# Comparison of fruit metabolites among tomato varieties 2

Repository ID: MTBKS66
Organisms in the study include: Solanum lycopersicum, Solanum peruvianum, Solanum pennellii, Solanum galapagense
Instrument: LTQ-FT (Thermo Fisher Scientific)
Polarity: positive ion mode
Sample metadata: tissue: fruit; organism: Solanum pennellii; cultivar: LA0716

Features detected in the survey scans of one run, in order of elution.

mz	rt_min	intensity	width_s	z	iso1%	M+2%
1141.666	52.83	2.3e4	173	1	36	-
610.296	52.83	1.2e4	20	-	-	-
382.030	52.87	1.7e4	36	-	-	-
600.421	52.90	2.7e4	15	1	34	-
1167.629	52.90	2.4e4	30	-	-	-
572.418	52.90	1.5e4	16	-	-	-
311.995	52.90	1.2e4	25	-	-	-
308.001	52.99	2.6e4	7	-	-	-
1123.643	53.05	2.8e4	64	1	65	27
309.998	53.05	2.5e4	49	-	-	-
548.382	53.05	2.5e4	13	-	-	-
297.290	53.05	1.9e4	7	-	-	-
513.344	53.05	1.5e4	24	-	-	-
906.390	53.05	1.3e4	9	-	-	-
1078.729	53.08	3.4e4	9	1	61	-
1099.658	53.08	1.7e4	9	-	-	-
259.667	53.11	1.7e4	9	-	-	-
1123.686	53.14	1.6e5	199	1	69	23
297.291	53.14	1.5e4	13	-	-	-
377.042	53.17	8.2e4	37	-	-	-
381.036	53.23	2.6e4	38	-	-	-
1139.622	53.23	1.2e4	20	-	-	-
590.393	53.38	1.8e4	40	-	-	-
793.523	53.38	1.2e4	17	-	-	-
714.554	53.44	2.6e4	22	1	40	-
1168.632	53.47	1.5e4	31	-	-	-
794.583	53.50	5.4e4	31	1	54	22
381.036	53.50	2.3e4	7	-	-	-
1123.720	53.50	1.1e4	64	-	-	-
308.001	53.53	2.6e4	38	-	-	-
777.555	53.53	1.9e4	28	-	-	-
513.407	53.53	1.6e4	13	-	-	-
539.625	53.53	1.2e4	38	-	-	-
615.501	53.56	2.2e4	29	1	60	-
1078.730	53.66	1.6e4	23	-	-	-
282.279	53.69	2.1e4	7	-	-	-
346.694	53.69	1.4e4	13	-	-	-
548.381	53.69	1.3e4	23	-	-	-
377.042	53.75	8.3e4	38	-	-	-
308.001	53.75	2.8e4	32	-	-	-
381.036	53.75	2.2e4	23	-	-	-
934.382	53.75	1.3e4	11	-	-	-
378.039	53.78	4.3e4	57	1	17	-
282.280	53.78	3.8e4	11	-	-	-
471.296	53.78	1.2e4	23	-	-	-
513.344	53.84	1.7e4	25	-	-	-
810.399	53.92	1.4e4	38	-	-	-
1123.719	53.92	1.1e4	65	-	-	-
236.184	53.96	9.1e4	40	1	8	-
553.263	53.96	1.4e4	39	-	-	-
808.560	53.99	1.2e4	18	-	-	-
382.030	54.11	1.7e4	49	-	-	-
1253.538	54.11	1.2e4	39	-	-	-
632.475	54.14	1.8e4	14	-	-	-
1139.619	54.20	1.3e4	43	-	-	-
553.597	54.20	1.1e4	16	-	-	-
381.036	54.23	2.4e4	30	-	-	-
782.572	54.26	1.2e4	55	-	-	-
470.358	54.38	1.4e4	85	-	-	-
309.998	54.54	2.6e4	40	-	-	-
382.030	54.54	1.3e4	18	-	-	-
397.267	54.57	2.9e4	10	-	-	-
266.233	54.60	1.4e4	53	-	-	-
1133.750	54.67	1.3e4	48	-	-	-
1167.696	54.70	1.6e4	39	-	-	-
397.267	54.73	3.2e4	22	-	-	-
714.579	54.73	2.0e4	31	1	46	-
1119.733	54.77	2.4e4	75	-	-	-
715.572	54.77	2.1e4	28	-	-	-
1132.746	54.77	1.9e4	39	-	-	-
714.537	54.80	8.2e4	31	1	47	15
1428.104	54.80	4.7e4	26	1	89	42
1323.838	54.80	1.3e4	33	-	-	-
733.528	54.87	2.3e4	26	2	100	-
397.769	54.87	1.3e4	28	-	-	-
1181.644	54.87	1.3e4	12	-	-	-
382.030	54.87	1.2e4	10	-	-	-
1118.731	54.90	3.8e4	73	-	-	-
1168.198	54.90	1.3e4	33	-	-	-
801.625	54.90	1.2e4	31	-	-	-
590.393	54.97	1.8e4	12	-	-	-
379.038	55.06	1.5e5	12	1	9	27
415.450	55.06	3.2e4	10	-	-	-
545.947	55.06	2.5e4	8	3	74	-
561.938	55.06	1.8e4	10	-	-	-
539.613	55.06	1.7e4	13	-	-	-
553.252	55.06	1.3e4	13	-	-	-
541.612	55.06	1.3e4	14	-	-	-
376.035	55.09	1.8e5	12	-	-	-
609.292	55.09	1.2e5	11	-	-	-
610.274	55.09	8.7e4	8	-	-	-
540.604	55.09	4.4e4	8	3	79	-
553.263	55.09	4.3e4	8	3	93	-
382.030	55.09	3.1e4	9	-	-	-
570.327	55.09	3.0e4	10	-	-	-
811.439	55.09	1.5e4	16	-	-	-
377.043	55.14	1.1e5	13	1	26	9
309.005	55.19	6.7e4	11	1	12	-
1114.565	55.22	1.5e4	34	-	-	-
313.992	55.22	1.4e4	8	-	-	-
